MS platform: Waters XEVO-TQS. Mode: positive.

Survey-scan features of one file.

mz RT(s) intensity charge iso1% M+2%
351.016 41 7.4e6 - - -
260.111 44 7.6e6 - - -
349.863 44 7.5e6 - - -
136.552 57 7.6e6 - - -
208.320 63 7.4e6 - - -
246.604 73 7.8e6 - - -
164.465 79 7.7e6 - - -
245.771 127 7.3e6 - - -
210.240 133 7.1e6 - - -
140.777 218 7.6e6 - - -
309.597 221 7.3e6 - - -
140.457 228 7.7e6 - - -
305.180 234 6.8e6 - - -
209.280 237 7.7e6 - - -
216.835 237 7.2e6 - - -
304.668 244 6.9e6 - - -
304.924 244 6.5e6 - - -
312.286 244 6.0e6 - - -
217.091 247 7.6e6 - - -
279.061 247 5.7e6 - - -
305.116 250 5.9e6 - - -
216.899 253 7.7e6 - - -
161.905 253 6.1e6 - - -
298.010 253 6.0e6 - - -
217.283 253 5.4e6 - - -
161.969 263 6.3e6 - - -
214.786 263 4.4e6 - - -
278.997 266 4.4e6 - - -
225.221 269 4.6e6 - - -
119.009 275 3.9e6 - - -
159.984 275 3.0e6 - - -
119.073 278 5.8e6 - - -
118.881 278 5.4e6 - - -
118.945 278 4.7e6 - - -
119.201 278 4.1e6 - - -
160.112 278 3.6e6 - - -
224.709 282 3.6e6 - - -
58.954 285 3.4e6 - - -
163.121 285 3.0e6 - - -
305.116 285 2.8e6 - - -
367.852 285 2.5e6 - - -
279.189 291 3.7e6 - - -
141.225 294 3.4e6 - - -
235.144 294 2.1e6 - - -
239.177 301 3.2e6 - - -
173.044 301 2.7e6 - - -
120.098 304 3.1e6 - - -
234.888 304 2.6e6 - - -
147.051 304 2.5e6 - - -
199.421 304 2.1e6 - - -
278.677 307 4.0e6 - - -
333.347 307 3.1e6 - - -
333.539 307 2.4e6 - - -
238.729 307 2.2e6 - - -
155.310 310 2.9e6 - - -
360.234 310 2.4e6 - - -
235.016 310 2.4e6 - - -
297.754 310 2.4e6 - - -
200.637 310 2.3e6 - - -
233.160 313 5.2e6 - - -
422.520 313 2.4e6 - - -
297.946 316 2.7e6 - - -
174.901 316 2.7e6 - - -
119.778 316 2.7e6 - - -
141.225 316 2.1e6 - - -
235.080 316 2.1e6 - - -
208.128 316 1.9e6 - - -
208.000 316 1.8e6 - - -
333.475 320 3.1e6 - - -
138.792 320 2.7e6 - - -
182.520 320 2.1e6 - - -
146.795 320 1.9e6 - - -
371.052 323 3.4e6 - - -
58.762 323 2.3e6 - - -
305.052 323 2.2e6 - - -
179.382 326 3.7e6 - - -
172.852 326 3.3e6 - - -
200.189 326 2.8e6 - - -
359.914 326 2.4e6 - - -
216.066 326 2.3e6 - - -
234.888 326 2.1e6 - - -
200.125 332 2.2e6 - - -
161.777 335 5.6e6 - - -
332.899 335 3.3e6 - - -
139.049 335 2.8e6 - - -
370.924 335 2.8e6 - - -
219.011 335 2.7e6 - - -
172.660 335 2.7e6 - - -
235.272 335 2.6e6 - - -
156.719 335 2.2e6 - - -
421.624 339 3.1e6 - - -
217.155 339 3.1e6 - - -
218.755 339 2.9e6 - - -
59.146 339 2.5e6 - - -
155.887 339 2.3e6 - - -
205.375 339 2.1e6 - - -
144.555 342 2.2e6 - - -
218.627 342 2.1e6 - - -
174.709 345 3.4e6 - - -
184.760 345 2.6e6 - - -
